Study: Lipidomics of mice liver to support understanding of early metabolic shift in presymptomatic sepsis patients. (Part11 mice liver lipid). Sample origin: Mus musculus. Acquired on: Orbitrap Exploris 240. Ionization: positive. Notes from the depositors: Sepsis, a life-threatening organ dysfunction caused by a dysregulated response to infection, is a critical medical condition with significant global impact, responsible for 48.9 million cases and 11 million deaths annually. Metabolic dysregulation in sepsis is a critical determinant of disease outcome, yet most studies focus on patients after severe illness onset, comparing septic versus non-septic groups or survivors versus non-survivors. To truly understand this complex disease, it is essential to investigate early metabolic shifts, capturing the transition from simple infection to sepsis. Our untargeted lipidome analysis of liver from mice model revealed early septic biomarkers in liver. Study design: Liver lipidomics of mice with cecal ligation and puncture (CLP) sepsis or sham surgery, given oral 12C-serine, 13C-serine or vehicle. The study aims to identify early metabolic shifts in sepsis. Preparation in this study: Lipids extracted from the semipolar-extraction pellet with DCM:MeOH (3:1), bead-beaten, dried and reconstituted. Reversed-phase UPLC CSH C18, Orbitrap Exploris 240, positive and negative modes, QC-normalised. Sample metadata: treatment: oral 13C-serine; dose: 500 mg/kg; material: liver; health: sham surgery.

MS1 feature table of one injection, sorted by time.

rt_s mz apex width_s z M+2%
568 783.067 4.9e5 9 - -
568 851.558 3.8e5 11 1 -
568 818.639 3.8e5 9 - -
568 867.542 3.1e5 9 1 -
568 834.510 3.0e5 14 - -
568 1185.858 2.2e5 6 - -
568 903.502 1.8e5 11 - -
569 765.600 2.8e5 9 - -
569 1104.171 2.5e5 8 1 103
569 848.047 2.5e5 5 - -
569 902.513 2.5e5 12 - -
569 945.544 2.4e5 9 - -
569 828.556 2.0e5 13 - -
569 830.561 1.6e5 7 - -
569 672.408 1.5e5 9 - -
569 255.944 1.4e5 11 - -
569 760.514 9.7e5 8 - -
569 927.250 6.0e5 11 - -
569 891.211 2.2e5 10 1 -
569 865.267 1.9e5 3 - -
569 974.496 1.9e5 16 - -
569 861.326 1.8e5 3 - -
569 896.499 1.8e5 14 - -
569 860.324 1.8e5 9 - -
569 226.891 1.4e5 10 - -
570 732.546 2.2e5 16 - -
570 861.523 2.1e5 11 - -
570 881.538 2.0e5 14 - -
570 839.211 1.7e5 7 - -
570 968.294 1.5e5 6 - -
571 846.311 8.8e5 8 1 70
571 954.282 4.7e5 9 1 69
571 556.442 1.9e5 28 - -
571 753.560 1.7e5 5 - -
571 926.252 6.1e5 13 - -
571 929.247 3.5e5 11 - -
571 874.344 3.2e5 9 1 77
571 572.437 1.8e5 33 - -
571 835.515 1.8e5 5 - -
571 862.324 1.5e5 5 - -
